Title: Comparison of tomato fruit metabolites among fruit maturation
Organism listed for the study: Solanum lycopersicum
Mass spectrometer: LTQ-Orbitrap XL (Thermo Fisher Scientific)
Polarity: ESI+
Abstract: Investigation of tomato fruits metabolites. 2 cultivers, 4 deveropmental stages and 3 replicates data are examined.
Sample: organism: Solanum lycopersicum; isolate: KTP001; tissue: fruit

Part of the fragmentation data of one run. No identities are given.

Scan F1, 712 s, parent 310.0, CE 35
# m/z,RA
114.1,4
177.0,2
201.9,6
203.9,9
207.8,2
208.9,4
243.9,21
245.9,38
247.0,5
267.8,42
281.9,100
292.1,10
300.7,2
309.9,77

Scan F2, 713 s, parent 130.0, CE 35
# m/z,RA
83.9,40
102.0,1
112.0,1
129.9,100

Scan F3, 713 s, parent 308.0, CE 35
# m/z,RA
174.9,4
179.0,3
201.9,15
208.0,5
209.1,5
243.9,53
245.1,12
265.9,40
267.0,2
273.1,2
280.0,100
290.2,13
291.1,5
308.0,84

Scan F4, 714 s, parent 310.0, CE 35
# m/z,RA
113.9,7
177.0,3
202.0,6
203.8,11
208.0,3
209.1,3
243.7,25
244.8,4
245.9,31
247.0,6
265.0,2
267.8,41
268.9,2
281.9,100
292.1,11
293.1,2
309.9,76

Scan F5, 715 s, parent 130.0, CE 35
# m/z,RA
83.8,35
102.0,1
111.9,1
129.8,100

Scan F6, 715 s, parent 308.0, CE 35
# m/z,RA
174.8,3
178.8,5
201.9,10
208.1,5
209.0,4
244.0,52
245.0,7
265.8,39
279.9,100
281.0,2
289.9,8
290.9,4
307.9,82

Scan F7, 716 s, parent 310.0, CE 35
# m/z,RA
114.0,4
177.0,4
202.0,5
203.9,11
208.0,4
208.9,4
243.2,3
243.9,26
244.8,2
246.0,38
246.9,4
264.2,2
267.8,38
269.1,2
281.9,100
291.9,8
293.2,4
309.9,77

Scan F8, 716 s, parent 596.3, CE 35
# m/z,RA
201.0,3
217.0,5
219.0,2
223.0,3
241.0,6
254.9,11
258.9,24
276.8,10
284.9,23
288.8,2
294.9,100
325.0,29
380.5,2
416.2,8
416.8,21
420.5,3
438.8,3
446.7,3
456.6,40

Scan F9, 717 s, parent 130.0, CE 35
# m/z,RA
83.8,34
101.9,1
111.9,1
129.8,100

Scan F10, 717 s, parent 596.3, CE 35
# m/z,RA
201.1,4
217.0,5
219.0,4
223.0,3
241.0,5
254.9,10
258.3,3
258.9,23
276.9,10
284.9,19
294.8,100
324.9,24
380.8,3
415.8,2
416.7,28
421.0,2
446.8,3
456.1,10
456.8,27

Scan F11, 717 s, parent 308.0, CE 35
# m/z,RA
175.0,3
178.9,6
192.0,2
201.9,15
208.0,4
209.0,6
243.9,59
245.0,9
262.8,2
265.8,47
272.2,2
273.2,2
279.9,100
290.1,12
291.1,5
307.9,91

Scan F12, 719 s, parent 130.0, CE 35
# m/z,RA
83.8,36
102.0,1
112.0,1
129.8,100

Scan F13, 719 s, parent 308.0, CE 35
# m/z,RA
174.9,2
178.9,4
201.9,14
208.0,5
208.9,5
237.9,3
243.9,57
244.9,11
265.3,3
265.9,41
279.8,94
280.8,4
290.0,11
291.1,6
307.9,100

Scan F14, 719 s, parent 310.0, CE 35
# m/z,RA
113.9,4
177.0,7
201.9,5
203.8,9
208.0,3
209.0,3
243.7,31
245.3,12
246.1,27
247.1,5
267.8,38
281.9,100
282.7,2
292.0,11
292.9,7
309.9,86

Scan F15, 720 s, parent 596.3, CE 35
# m/z,RA
199.0,2
201.0,3
216.8,6
240.8,8
254.9,13
258.9,25
276.8,14
284.9,18
294.9,100
324.9,29
416.3,8
416.9,23
420.8,3
438.9,3
446.7,5
456.6,37
578.6,2

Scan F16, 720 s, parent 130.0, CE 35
# m/z,RA
83.8,34
102.0,1
111.9,1
129.8,100

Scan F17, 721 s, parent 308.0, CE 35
# m/z,RA
174.8,3
179.0,5
180.0,2
201.9,15
208.0,6
209.0,3
243.9,54
245.0,10
263.0,2
265.9,40
267.1,2
279.9,100
280.9,3
289.9,12
291.1,7
308.0,86

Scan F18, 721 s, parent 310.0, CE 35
# m/z,RA
113.8,5
177.0,8
202.0,6
203.8,10
208.0,3
209.0,3
210.9,2
224.7,2
243.5,11
244.1,15
245.0,2
246.0,32
247.0,5
267.9,43
281.9,100
292.0,11
293.0,4
309.9,88

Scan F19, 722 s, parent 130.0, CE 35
# m/z,RA
83.8,38
101.9,1
129.9,100

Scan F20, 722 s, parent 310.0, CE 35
# m/z,RA
113.9,7
177.0,13
201.9,5
203.8,8
208.0,3
209.0,3
243.2,3
244.0,20
245.9,41
247.0,7
267.9,42
281.9,100
291.5,3
292.1,12
293.1,4
309.9,92

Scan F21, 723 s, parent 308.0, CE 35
# m/z,RA
114.9,2
174.8,3
179.0,5
180.0,2
201.9,18
208.1,3
209.0,7
243.9,58
244.9,11
265.8,43
272.1,2
273.1,2
279.9,100
280.9,4
290.2,14
291.0,6
307.9,93

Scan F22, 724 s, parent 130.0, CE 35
# m/z,RA
83.8,37
101.9,1
111.9,1
129.9,100

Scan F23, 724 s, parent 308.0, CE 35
# m/z,RA
174.9,4
178.9,5
180.1,3
201.9,17
209.1,4
244.0,70
244.9,10
263.1,2
265.9,44
266.9,3
280.0,100
290.1,11
291.1,10
308.0,86

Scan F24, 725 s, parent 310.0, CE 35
# m/z,RA
114.0,5
176.9,13
201.9,5
203.9,10
207.9,3
209.1,4
243.2,3
243.9,17
245.1,4
246.0,35
247.0,5
265.1,3
267.8,47
268.9,2
281.9,100
291.5,3
292.2,10
293.1,6
310.0,87

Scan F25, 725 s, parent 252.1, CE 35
# m/z,RA
206.0,54
233.9,100

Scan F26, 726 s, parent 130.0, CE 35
# m/z,RA
83.8,36
102.0,1
112.0,1
129.9,100

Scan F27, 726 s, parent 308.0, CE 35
# m/z,RA
174.9,3
179.0,4
201.9,15
208.0,5
209.0,4
226.7,2
243.9,57
245.0,10
263.1,2
265.8,44
272.4,4
279.9,100
280.7,3
290.0,15
291.1,8
307.9,90

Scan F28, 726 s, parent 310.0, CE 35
# m/z,RA
114.0,6
176.9,15
189.1,2
201.8,6
203.8,12
207.9,3
208.9,3
244.0,16
245.9,35
246.9,5
265.0,3
266.6,2
267.8,38
281.9,100
292.0,13
292.9,4
309.9,84

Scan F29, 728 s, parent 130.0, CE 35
# m/z,RA
83.8,34
102.0,1
112.0,1
129.8,100

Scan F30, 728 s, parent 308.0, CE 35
# m/z,RA
174.8,4
179.0,5
201.9,16
208.0,5
208.9,5
244.0,58
245.0,11
266.0,40
280.0,98
290.1,16
291.1,7
307.9,100

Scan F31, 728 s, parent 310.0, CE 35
# m/z,RA
113.9,4
177.0,11
180.0,2
189.0,3
201.9,5
203.9,9
208.0,3
209.0,2
244.0,14
245.9,32
247.1,3
265.1,2
267.8,34
268.8,3
281.9,100
291.9,11
292.8,5
310.0,76

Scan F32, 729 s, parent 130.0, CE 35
# m/z,RA
83.8,36
101.9,1
111.9,1
129.8,100

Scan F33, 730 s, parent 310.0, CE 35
# m/z,RA
114.0,3
176.9,14
189.0,3
201.8,5
203.9,11
207.9,3
209.1,3
243.9,17
245.1,3
245.9,33
247.1,4
267.2,4
267.8,41
281.9,100
292.0,10
293.0,6
309.9,90

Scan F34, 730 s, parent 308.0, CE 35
# m/z,RA
174.8,3
178.9,2
201.9,14
208.1,4
209.1,3
244.0,53
245.0,11
262.1,2
265.8,32
279.9,100
281.0,2
290.0,11
291.0,12
307.9,97

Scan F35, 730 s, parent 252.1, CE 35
# m/z,RA
206.0,51
233.9,100

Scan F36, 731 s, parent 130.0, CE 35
# m/z,RA
83.8,36
101.9,1
111.9,1
129.9,100

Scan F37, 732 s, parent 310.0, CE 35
# m/z,RA
113.9,3
176.8,7
188.9,3
201.9,3
203.9,9
208.0,2
209.0,3
210.0,3
212.1,2
223.1,2
243.9,17
245.8,37
247.0,6
267.8,36
281.9,100
292.1,12
293.1,3
309.9,82

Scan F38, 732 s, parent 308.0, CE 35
# m/z,RA
113.9,4
114.9,5
174.8,3
177.0,3
178.9,4
180.0,2
201.8,16
208.0,5
209.1,5
243.9,54
245.0,10
249.1,3
265.8,41
279.8,100
281.0,2
289.4,4
290.0,26
291.1,38
308.0,90

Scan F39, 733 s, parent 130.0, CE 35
# m/z,RA
83.8,33
101.8,1
111.9,1
129.9,100

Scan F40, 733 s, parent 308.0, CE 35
# m/z,RA
113.9,9
114.9,13
116.1,2
157.1,3
174.9,2
177.0,5
178.0,3
178.9,2
180.0,3
201.8,14
207.9,4
209.1,4
243.9,40
245.0,9
247.4,3
248.1,4
265.8,40
279.9,94
290.1,52
291.2,60
308.0,100

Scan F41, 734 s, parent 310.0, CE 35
# m/z,RA
113.9,5
176.8,5
189.0,2
201.9,4
203.9,10
208.0,3
208.9,3
243.9,15
245.1,4
246.0,36
247.0,4
264.7,2
267.9,43
281.9,100
292.1,10
293.0,4
309.9,92

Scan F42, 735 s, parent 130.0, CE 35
# m/z,RA
83.8,36
101.9,1
111.9,1
129.9,100

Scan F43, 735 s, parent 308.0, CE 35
# m/z,RA
113.9,13
114.9,17
116.0,4
157.0,3
174.9,3
176.9,8
178.0,3
179.0,3
201.9,10
208.1,4
209.0,3
243.9,43
245.0,6
247.2,3
248.1,9
249.0,3
265.2,5
266.0,33
280.0,67
290.2,69
291.1,100
308.0,81

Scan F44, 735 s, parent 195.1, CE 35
# m/z,RA
88.9,1
133.0,1
167.1,3
177.1,4
195.0,100

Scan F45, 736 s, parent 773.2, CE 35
# m/z,RA
303.1,29
449.0,9
465.0,100
610.9,45
626.9,55

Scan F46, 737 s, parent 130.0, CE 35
# m/z,RA
83.8,34
101.9,1
111.9,1
129.9,100

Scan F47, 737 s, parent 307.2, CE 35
# m/z,RA
113.9,12
115.0,10
157.0,3
177.0,7
247.1,4
248.1,4
265.1,4
280.0,2
290.0,100
291.1,3
307.1,48

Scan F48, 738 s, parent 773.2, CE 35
# m/z,RA
303.0,36
449.1,9
464.9,100
610.3,3
610.9,42
626.8,57

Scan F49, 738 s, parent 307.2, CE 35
# m/z,RA
113.9,12
115.0,11
157.0,3
177.0,7
247.1,5
248.2,3
265.1,4
290.1,100
291.0,2
307.1,49

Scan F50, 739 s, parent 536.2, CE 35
# m/z,RA
212.9,4
230.9,21
248.4,3
249.1,14
357.1,4
374.4,4
375.0,23
392.8,76
410.2,24
410.8,100

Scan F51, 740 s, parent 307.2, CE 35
# m/z,RA
113.9,13
115.0,11
157.0,3
177.1,7
247.1,5
248.2,4
265.1,5
290.1,100
291.2,2
307.1,49
